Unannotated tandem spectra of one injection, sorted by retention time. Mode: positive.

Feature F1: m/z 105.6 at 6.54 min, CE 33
strong (>30%): 105.9
medium (5-30%): 72.9 86.8 88.0 88.9
weak (<5%): 57.9 59.9 76.9

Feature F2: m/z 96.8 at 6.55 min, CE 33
strong (>30%): 96.9
weak (<5%): 55.0 69.0

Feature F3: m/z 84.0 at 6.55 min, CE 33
strong (>30%): 83.9

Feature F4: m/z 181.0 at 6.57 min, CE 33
strong (>30%): 133.0 133.9 163.0
medium (5-30%): 135.0 149.0
weak (<5%): 132.0 160.9 161.9 164.0

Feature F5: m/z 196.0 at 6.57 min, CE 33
strong (>30%): 163.8
weak (<5%): 177.1 178.2 179.1 181.6

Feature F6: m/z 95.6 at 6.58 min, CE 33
strong (>30%): 94.9 95.9

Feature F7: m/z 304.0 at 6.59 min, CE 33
strong (>30%): 286.9
medium (5-30%): 199.1 285.8
weak (<5%): 111.0 272.0

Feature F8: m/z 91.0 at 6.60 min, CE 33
strong (>30%): 89.9
medium (5-30%): 90.9

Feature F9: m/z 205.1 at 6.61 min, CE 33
strong (>30%): 186.1 187.1
medium (5-30%): 149.1 169.1 169.9 188.1
weak (<5%): 159.0 172.0 172.9 174.0 177.1

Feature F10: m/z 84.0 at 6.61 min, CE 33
strong (>30%): 83.8
weak (<5%): 55.0 56.0

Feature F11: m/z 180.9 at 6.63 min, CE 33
strong (>30%): 133.0 134.0 163.0
medium (5-30%): 132.3 135.0 149.0 162.0
weak (<5%): 151.9 160.8 164.1

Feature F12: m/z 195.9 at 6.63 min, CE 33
strong (>30%): 163.9
medium (5-30%): 163.1
weak (<5%): 177.1 178.1 179.1 181.2 181.9

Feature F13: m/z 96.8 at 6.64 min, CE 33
strong (>30%): 95.9 97.0

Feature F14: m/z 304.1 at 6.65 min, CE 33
strong (>30%): 286.8
medium (5-30%): 199.0 286.2
weak (<5%): 111.0 270.8 272.0 285.2

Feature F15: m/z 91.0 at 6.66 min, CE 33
strong (>30%): 89.9
medium (5-30%): 90.9

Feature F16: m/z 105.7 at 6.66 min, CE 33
strong (>30%): 106.0
medium (5-30%): 73.1 86.9 88.0 88.9
weak (<5%): 57.9 60.0 76.9

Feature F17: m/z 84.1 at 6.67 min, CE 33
strong (>30%): 83.8

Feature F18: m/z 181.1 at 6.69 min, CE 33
strong (>30%): 133.1 134.1 163.0
medium (5-30%): 135.0 148.9 162.1
weak (<5%): 132.0 136.1 152.1 161.0 164.2

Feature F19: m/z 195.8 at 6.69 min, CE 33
strong (>30%): 163.9
medium (5-30%): 162.9
weak (<5%): 177.1 178.1 181.6

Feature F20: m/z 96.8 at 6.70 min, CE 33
strong (>30%): 96.8
weak (<5%): 68.9 79.0

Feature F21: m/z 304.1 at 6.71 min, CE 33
strong (>30%): 286.8
medium (5-30%): 199.1 285.8
weak (<5%): 111.0

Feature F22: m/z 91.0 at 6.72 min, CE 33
strong (>30%): 90.9
weak (<5%): 61.9

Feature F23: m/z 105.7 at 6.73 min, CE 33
strong (>30%): 105.9
medium (5-30%): 72.9 87.1 87.9 89.0
weak (<5%): 60.0 77.0

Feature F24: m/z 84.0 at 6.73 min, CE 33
strong (>30%): 83.9
weak (<5%): 83.1

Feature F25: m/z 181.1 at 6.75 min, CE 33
strong (>30%): 133.0 134.1 163.0
medium (5-30%): 135.0 148.9 162.1
weak (<5%): 132.1 153.1 161.1 164.1

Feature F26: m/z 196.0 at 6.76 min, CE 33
strong (>30%): 163.9
medium (5-30%): 163.2 181.7
weak (<5%): 177.0 178.0 178.9

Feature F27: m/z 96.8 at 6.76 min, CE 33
strong (>30%): 96.9
weak (<5%): 78.9

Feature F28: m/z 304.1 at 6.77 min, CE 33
strong (>30%): 286.8
medium (5-30%): 199.1
weak (<5%): 111.0 272.0 285.1 285.8

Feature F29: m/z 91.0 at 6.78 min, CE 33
strong (>30%): 90.9
medium (5-30%): 61.9
weak (<5%): 73.9

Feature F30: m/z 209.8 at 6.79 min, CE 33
strong (>30%): 177.9
medium (5-30%): 163.9 192.3 192.9
weak (<5%): 134.0 135.2 149.2 162.9 175.0 191.0 195.2 195.8

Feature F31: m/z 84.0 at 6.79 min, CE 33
strong (>30%): 83.9
weak (<5%): 83.0

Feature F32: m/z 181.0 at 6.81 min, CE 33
strong (>30%): 133.0 134.1 163.0
medium (5-30%): 135.0 148.9 162.1
weak (<5%): 152.1 153.1 161.2 164.1

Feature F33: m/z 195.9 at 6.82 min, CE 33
strong (>30%): 163.9
medium (5-30%): 163.2 181.7
weak (<5%): 167.0 177.1 178.0 178.9

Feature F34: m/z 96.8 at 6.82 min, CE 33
strong (>30%): 96.9
weak (<5%): 69.0 78.9

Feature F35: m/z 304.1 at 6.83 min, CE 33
strong (>30%): 286.9
medium (5-30%): 199.1 286.2
weak (<5%): 111.0 272.0

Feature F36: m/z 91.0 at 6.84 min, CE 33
strong (>30%): 90.8
weak (<5%): 62.0 72.0 73.0 73.9

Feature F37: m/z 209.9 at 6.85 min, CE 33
strong (>30%): 177.8
medium (5-30%): 164.0 192.9 195.6
weak (<5%): 133.9 135.1 136.1 150.1 163.0 175.1 181.2 191.0 192.0

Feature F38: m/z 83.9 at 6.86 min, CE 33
strong (>30%): 83.8

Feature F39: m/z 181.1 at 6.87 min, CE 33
strong (>30%): 133.0 134.0
medium (5-30%): 135.1 148.9 163.1
weak (<5%): 132.0 136.1 148.2 161.2 162.2 164.0

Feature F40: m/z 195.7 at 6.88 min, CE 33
strong (>30%): 163.1 163.9
medium (5-30%): 177.0 177.9 179.0 181.7
weak (<5%): 89.0 134.1 135.0 149.0 149.9 151.0 167.1

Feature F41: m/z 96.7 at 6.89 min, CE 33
strong (>30%): 97.0
weak (<5%): 78.9

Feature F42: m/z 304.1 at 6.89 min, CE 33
strong (>30%): 286.9
medium (5-30%): 199.1
weak (<5%): 111.0 285.3

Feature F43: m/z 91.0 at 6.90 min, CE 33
strong (>30%): 90.0
medium (5-30%): 90.9

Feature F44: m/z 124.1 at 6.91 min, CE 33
strong (>30%): 106.9 123.9
medium (5-30%): 67.8
weak (<5%): 56.9 94.9 106.0

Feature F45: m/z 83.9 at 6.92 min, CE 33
strong (>30%): 83.8

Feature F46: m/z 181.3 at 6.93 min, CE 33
strong (>30%): 132.9 134.0 135.1
medium (5-30%): 148.8 162.1 163.0 164.0
weak (<5%): 132.0 136.1 153.1 160.9

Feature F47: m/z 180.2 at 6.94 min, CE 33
strong (>30%): 133.0 134.0 163.1
medium (5-30%): 132.0 135.1 151.0 161.0 162.1
weak (<5%): 123.1 136.1 146.8 148.0 152.0 180.0

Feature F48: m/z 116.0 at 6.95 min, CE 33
strong (>30%): 83.9 115.9
medium (5-30%): 96.9
weak (<5%): 55.9 70.0 73.8 86.9 87.9 97.9 99.0

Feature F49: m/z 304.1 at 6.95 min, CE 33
strong (>30%): 286.8
medium (5-30%): 199.0
weak (<5%): 111.0 285.4

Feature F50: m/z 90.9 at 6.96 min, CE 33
strong (>30%): 89.9
medium (5-30%): 90.8

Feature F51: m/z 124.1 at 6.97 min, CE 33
strong (>30%): 106.9 123.9
medium (5-30%): 67.9
weak (<5%): 56.8 94.9 106.0

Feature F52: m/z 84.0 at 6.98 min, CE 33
strong (>30%): 83.9
weak (<5%): 83.0

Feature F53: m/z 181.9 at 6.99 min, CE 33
strong (>30%): 133.1 134.0 135.0
medium (5-30%): 163.3 164.0
weak (<5%): 136.1 148.9 161.0 162.0 165.0

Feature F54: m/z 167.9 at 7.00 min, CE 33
strong (>30%): 120.9 149.0 149.9 150.9
medium (5-30%): 84.0 85.0 121.8 123.0 132.0 135.0 139.0 140.0 168.1
weak (<5%): 131.0

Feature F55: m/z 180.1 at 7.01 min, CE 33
strong (>30%): 133.0 134.0 163.1
medium (5-30%): 132.1 135.0 146.9 151.0 152.0 161.0 162.0
weak (<5%): 123.1 135.9 148.0 180.1

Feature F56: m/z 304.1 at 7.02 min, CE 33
strong (>30%): 287.0
medium (5-30%): 199.1 285.6
weak (<5%): 111.0

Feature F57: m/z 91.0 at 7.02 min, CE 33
strong (>30%): 90.9
weak (<5%): 61.0 73.0 74.0

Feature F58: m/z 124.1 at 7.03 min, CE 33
strong (>30%): 107.0 123.9
medium (5-30%): 67.8
weak (<5%): 56.8 94.9 106.2

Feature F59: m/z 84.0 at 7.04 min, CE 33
strong (>30%): 83.9
weak (<5%): 83.0

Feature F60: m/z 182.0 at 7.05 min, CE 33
strong (>30%): 133.0 134.0 134.9
medium (5-30%): 136.0 163.1 163.9
weak (<5%): 148.9 161.0 162.0 164.9

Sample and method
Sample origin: Nicotiana tabacum
This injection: method: LC-MS positive ion mode, Thermo LTQ; material: leaf; strain: White Burley
Study: M-CMV infected Nicotiana tabacum
